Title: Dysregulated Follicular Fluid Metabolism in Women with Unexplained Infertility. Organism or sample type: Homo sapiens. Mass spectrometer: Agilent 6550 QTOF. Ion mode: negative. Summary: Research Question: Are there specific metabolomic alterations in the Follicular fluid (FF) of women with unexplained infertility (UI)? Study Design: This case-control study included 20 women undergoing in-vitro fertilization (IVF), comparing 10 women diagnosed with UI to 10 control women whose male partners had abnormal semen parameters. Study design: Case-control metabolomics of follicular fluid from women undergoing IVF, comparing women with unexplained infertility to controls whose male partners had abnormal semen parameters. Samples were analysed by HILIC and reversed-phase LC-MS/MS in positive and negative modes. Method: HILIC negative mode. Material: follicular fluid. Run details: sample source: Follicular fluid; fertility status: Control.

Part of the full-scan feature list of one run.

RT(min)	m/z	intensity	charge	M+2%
1.98	415.008	7.2e2	-	-
1.98	274.057	6.9e2	-	-
1.98	410.966	6.1e2	-	-
1.98	234.761	5.5e2	-	-
1.98	364.963	5.3e2	-	-
1.98	332.845	4.5e2	-	-
2.05	258.107	1.0e3	-	-
2.05	212.886	8.5e2	-	-
2.05	251.939	7.4e2	-	-
2.05	202.964	6.8e2	-	-
2.05	146.959	6.6e2	-	-
2.05	219.008	6.3e2	-	-
2.05	268.800	5.4e2	-	-
2.05	297.945	5.3e2	-	-
2.05	126.904	4.8e2	-	-
2.05	412.964	4.3e2	-	-
2.05	198.088	3.6e2	-	-
2.09	162.018	6.7e2	-	-
2.10	183.881	8.6e2	-	-
2.10	211.000	6.5e2	-	-
2.10	161.876	5.1e2	-	-
2.10	180.922	4.8e2	-	-
2.10	270.798	4.6e2	-	-
2.10	320.847	3.6e2	-	-
2.14	353.007	9.5e2	-	-
2.14	123.901	7.9e2	-	-
2.14	248.909	5.7e2	-	-
2.14	170.945	5.3e2	-	-
2.14	228.987	5.3e2	-	-
2.14	254.926	4.8e2	-	-
2.14	266.800	3.8e2	-	-
2.20	203.801	9.5e2	-	-
2.20	230.847	9.3e2	-	-
2.20	215.867	9.3e2	-	-
2.20	279.854	8.4e2	-	-
2.20	188.867	7.5e2	-	-
2.20	335.067	7.5e2	-	-
2.20	255.233	7.3e2	-	-
2.20	235.925	7.1e2	-	-
2.20	201.834	6.3e2	-	-
2.20	225.982	6.3e2	-	-
2.20	146.899	4.6e2	-	-
2.20	414.788	3.0e2	-	-
2.24	183.912	1.0e3	-	-
2.24	178.864	6.7e2	-	-
2.24	200.922	6.4e2	-	-
2.24	367.048	4.9e2	-	-
2.24	151.921	4.4e2	-	-
2.24	202.802	4.1e2	-	-
2.24	280.917	3.9e2	-	-
2.24	354.827	3.5e2	-	-
2.24	159.981	3.1e2	-	-
2.26	146.938	8.4e2	-	-
2.26	292.826	6.5e2	-	-
2.26	232.916	6.4e2	-	-
2.26	272.842	6.1e2	-	-
2.26	168.947	5.8e2	-	-
2.26	135.898	5.8e2	-	-
2.26	120.938	5.6e2	-	-
2.26	278.827	4.9e2	-	-
2.26	246.897	4.1e2	-	-
2.26	131.082	3.2e2	-	-
2.27	244.898	7.8e2	-	-
2.27	117.055	7.3e2	-	-
2.27	148.947	7.0e2	-	-
2.27	207.044	6.1e2	-	-
2.27	161.925	5.6e2	-	-
2.27	203.082	5.2e2	-	-
2.27	266.804	5.0e2	-	-
2.27	261.892	4.7e2	-	-
2.27	262.849	4.5e2	-	-
2.27	208.846	4.1e2	-	-
2.29	165.842	7.1e2	-	-
2.29	274.885	6.6e2	-	-
2.29	176.934	6.4e2	-	-
2.29	188.894	6.2e2	-	-
2.29	309.029	5.6e2	-	-
2.29	153.916	4.2e2	-	-
2.29	193.860	3.9e2	-	-
2.29	137.899	3.9e2	-	-
2.29	221.947	3.7e2	-	-
2.31	265.844	1.1e3	-	-
2.31	587.126	1.0e3	-	-
2.31	185.873	7.8e2	-	-
2.31	253.826	6.1e2	-	-
2.31	172.890	5.3e2	-	-
2.31	104.925	4.8e2	-	-
2.31	112.937	4.6e2	-	-
2.31	101.924	4.3e2	-	-
2.31	206.842	3.7e2	-	-
2.31	305.819	3.3e2	-	-
2.32	256.821	1.0e3	-	-
2.32	236.864	7.4e2	-	-
2.32	268.800	6.6e2	-	-
2.32	272.840	6.6e2	-	-
2.32	210.950	6.4e2	-	-
2.32	276.825	4.1e2	-	-
2.32	163.940	3.7e2	-	-
2.37	242.945	8.1e2	-	-
2.37	165.900	6.8e2	-	-
